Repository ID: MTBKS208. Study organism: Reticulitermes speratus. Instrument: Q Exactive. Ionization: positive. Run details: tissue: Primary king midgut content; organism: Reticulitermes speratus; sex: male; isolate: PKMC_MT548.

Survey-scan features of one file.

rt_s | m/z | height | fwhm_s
1058 | 330.008 | 2.4e4 | 39
1060 | 399.394 | 8.6e4 | 11
1060 | 784.490 | 2.9e4 | 79
1060 | 326.996 | 2.2e4 | 30
1061 | 319.299 | 6.4e4 | 10
1061 | 243.043 | 3.2e4 | 26
1061 | 261.918 | 2.7e4 | 11
1061 | 513.843 | 2.1e4 | 27
1061 | 311.946 | 2.1e4 | 177
1063 | 327.919 | 2.8e4 | 36
1063 | 357.878 | 2.1e4 | 17
1065 | 429.348 | 5.5e4 | 12
1065 | 465.144 | 2.3e4 | 107
1065 | 338.907 | 2.2e4 | 55
1066 | 555.354 | 2.8e4 | 24
1070 | 794.325 | 3.6e4 | 33
1070 | 335.222 | 3.2e4 | 60
1070 | 681.253 | 3.0e4 | 48
1070 | 512.331 | 2.4e4 | 9
1072 | 251.185 | 2.6e4 | 78
1075 | 265.252 | 4.9e4 | 12
1075 | 434.219 | 2.2e4 | 8
1077 | 299.306 | 6.2e4 | 10
1077 | 441.254 | 4.2e4 | 10
1077 | 638.403 | 3.9e4 | 15
1077 | 366.231 | 3.3e4 | 10
1077 | 320.235 | 2.1e4 | 14
1080 | 352.321 | 7.5e4 | 10
1080 | 372.311 | 2.8e4 | 13
1080 | 249.206 | 2.3e4 | 35
1080 | 309.055 | 2.2e4 | 43
1082 | 430.244 | 2.3e4 | 26
1082 | 687.201 | 2.2e4 | 40
1083 | 336.909 | 3.0e4 | 60
1083 | 340.321 | 2.6e4 | 9
1083 | 392.994 | 2.4e4 | 15
1083 | 241.204 | 2.2e4 | 74
1085 | 694.465 | 3.5e4 | 15
1087 | 546.353 | 4.4e4 | 11
1087 | 307.977 | 2.8e4 | 77
1089 | 408.368 | 9.1e4 | 12
1089 | 476.358 | 3.8e4 | 10
1089 | 469.285 | 2.1e4 | 8
1091 | 448.327 | 3.6e4 | 12
1091 | 445.311 | 3.0e4 | 10
1093 | 312.943 | 9.1e4 | 8
1093 | 339.904 | 7.7e4 | 8
1093 | 331.974 | 7.1e4 | 13
1093 | 353.305 | 6.9e4 | 13
1093 | 271.916 | 6.6e4 | 11
1093 | 380.352 | 4.9e4 | 12
1093 | 247.943 | 4.3e4 | 13
1093 | 327.919 | 2.6e4 | 90
1093 | 261.917 | 2.5e4 | 13
1093 | 358.995 | 2.2e4 | 30
1093 | 285.154 | 2.1e4 | 17
1093 | 253.987 | 2.1e4 | 11
1095 | 457.329 | 5.2e4 | 9
1095 | 452.374 | 5.0e4 | 11
1095 | 473.303 | 2.8e4 | 7
1095 | 435.347 | 2.5e4 | 11
1095 | 441.888 | 2.3e4 | 66
1097 | 417.336 | 3.5e4 | 12
1097 | 397.331 | 2.7e4 | 47
1097 | 565.363 | 2.4e4 | 67
1099 | 476.307 | 3.0e4 | 63
1099 | 832.241 | 2.7e4 | 99
1099 | 264.976 | 2.2e4 | 47
1099 | 246.170 | 2.1e4 | 160
1099 | 245.175 | 2.1e4 | 57
1100 | 317.936 | 2.3e4 | 30
1102 | 614.484 | 2.8e4 | 106
1102 | 247.086 | 2.4e4 | 91
1102 | 241.122 | 2.2e4 | 58
1102 | 304.272 | 2.2e4 | 22
1102 | 309.164 | 2.1e4 | 12
1104 | 364.342 | 5.0e4 | 13
1104 | 480.234 | 2.9e4 | 10
1104 | 436.342 | 2.4e4 | 13
1104 | 401.764 | 2.4e4 | 60
1104 | 828.517 | 2.2e4 | 89
1106 | 315.141 | 2.8e4 | 43
1106 | 279.042 | 2.1e4 | 21
1107 | 306.894 | 2.7e4 | 48
1107 | 328.011 | 2.4e4 | 91
1107 | 310.977 | 2.4e4 | 16
1109 | 392.994 | 2.5e4 | 31
1109 | 361.913 | 2.2e4 | 47
1110 | 462.343 | 7.1e4 | 10
1110 | 512.331 | 3.9e4 | 8
1110 | 420.319 | 2.2e4 | 26
1112 | 427.305 | 2.7e4 | 8
1114 | 482.324 | 5.2e4 | 13
1114 | 342.963 | 2.7e4 | 60
1117 | 314.305 | 3.2e4 | 10
1117 | 433.214 | 2.2e4 | 25
1117 | 274.018 | 2.1e4 | 26
1118 | 476.358 | 5.2e4 | 12
1120 | 320.316 | 5.5e4 | 10
1120 | 303.290 | 5.1e4 | 10
1122 | 334.960 | 3.0e4 | 40
1122 | 335.971 | 2.1e4 | 173
1124 | 304.266 | 4.8e4 | 34
1124 | 435.395 | 4.1e4 | 12
1125 | 702.536 | 2.3e4 | 47
1125 | 761.221 | 2.2e4 | 31
1127 | 604.406 | 3.5e4 | 9
1130 | 658.511 | 2.8e4 | 44
1130 | 326.996 | 2.5e4 | 57
1130 | 318.256 | 2.4e4 | 36
1132 | 513.843 | 3.0e4 | 70
1133 | 563.515 | 4.8e4 | 8
1133 | 316.986 | 3.6e4 | 22
1135 | 298.073 | 2.4e4 | 112
1135 | 490.374 | 2.1e4 | 12
1135 | 354.915 | 2.1e4 | 37
1136 | 784.490 | 2.4e4 | 37
1136 | 394.353 | 2.1e4 | 84
1138 | 441.321 | 3.5e4 | 10
1138 | 436.342 | 2.8e4 | 31
1138 | 497.288 | 2.6e4 | 9
1138 | 425.914 | 2.6e4 | 46
1140 | 452.322 | 2.4e4 | 37
1140 | 328.285 | 2.2e4 | 24
1142 | 481.314 | 5.5e4 | 11
1143 | 304.191 | 2.2e4 | 85
1143 | 697.442 | 2.1e4 | 11
1145 | 471.326 | 3.2e4 | 9
1145 | 480.234 | 2.5e4 | 43
1145 | 420.319 | 2.3e4 | 12
1145 | 313.274 | 2.1e4 | 23
1146 | 394.217 | 7.6e4 | 11
1146 | 323.957 | 2.5e4 | 116
1148 | 340.394 | 2.3e4 | 25
1148 | 794.324 | 2.3e4 | 18
1150 | 304.230 | 4.3e4 | 54
1150 | 437.324 | 2.4e4 | 52
1150 | 336.909 | 2.1e4 | 60
1151 | 401.764 | 2.6e4 | 63
1151 | 404.159 | 2.4e4 | 14
1152 | 297.082 | 3.0e4 | 18
1152 | 296.971 | 2.7e4 | 98
1152 | 352.321 | 2.6e4 | 10
1152 | 313.143 | 2.2e4 | 67
1154 | 446.348 | 2.4e4 | 6
1156 | 436.378 | 7.1e4 | 9
1156 | 533.842 | 4.5e4 | 37
1157 | 423.777 | 5.1e4 | 41
1157 | 233.960 | 2.5e4 | 43
1159 | 425.915 | 3.1e4 | 12
1159 | 363.253 | 2.8e4 | 18
1161 | 917.572 | 2.6e4 | 12
1163 | 346.975 | 2.5e4 | 26
1164 | 256.227 | 4.1e4 | 11
1166 | 561.499 | 6.8e4 | 11
1167 | 604.406 | 3.9e4 | 18
1167 | 687.202 | 2.4e4 | 34
1168 | 304.266 | 4.3e4 | 21
1168 | 513.843 | 2.3e4 | 28
1168 | 350.326 | 2.1e4 | 18
1168 | 318.256 | 2.1e4 | 21
1170 | 328.915 | 3.8e4 | 11
1170 | 235.190 | 2.3e4 | 85
1172 | 653.415 | 2.7e4 | 76
1172 | 380.948 | 2.3e4 | 210
1172 | 330.008 | 2.3e4 | 43
1172 | 387.952 | 2.2e4 | 27
1174 | 250.956 | 2.2e4 | 87
1174 | 352.916 | 2.2e4 | 16
1174 | 354.932 | 2.1e4 | 69
1174 | 264.961 | 2.1e4 | 51
1175 | 740.464 | 3.5e4 | 57
1175 | 372.883 | 2.2e4 | 91
1178 | 242.211 | 5.0e4 | 13
1178 | 250.178 | 3.7e4 | 13
1178 | 450.379 | 3.5e4 | 11
1178 | 243.196 | 3.4e4 | 14
1178 | 251.047 | 2.5e4 | 42
1178 | 275.938 | 2.2e4 | 26
1178 | 229.180 | 2.2e4 | 13
1180 | 271.227 | 9.0e4 | 13
1180 | 386.326 | 4.8e4 | 9
1180 | 385.310 | 3.6e4 | 14
1180 | 270.243 | 3.5e4 | 11
1182 | 490.374 | 6.3e4 | 11
1182 | 441.889 | 2.8e4 | 24
1184 | 832.241 | 2.6e4 | 134
1184 | 873.548 | 2.3e4 | 28
1185 | 504.390 | 5.8e4 | 13
1185 | 917.573 | 2.9e4 | 14
1186 | 436.378 | 3.2e4 | 13
1186 | 491.377 | 2.7e4 | 10
1193 | 694.466 | 6.3e4 | 18
1193 | 264.976 | 2.5e4 | 101
1193 | 230.124 | 2.5e4 | 139
1193 | 784.490 | 2.2e4 | 12
1195 | 406.353 | 3.2e4 | 9
1195 | 271.144 | 2.2e4 | 30
1197 | 350.892 | 3.0e4 | 65
1197 | 334.912 | 2.6e4 | 37
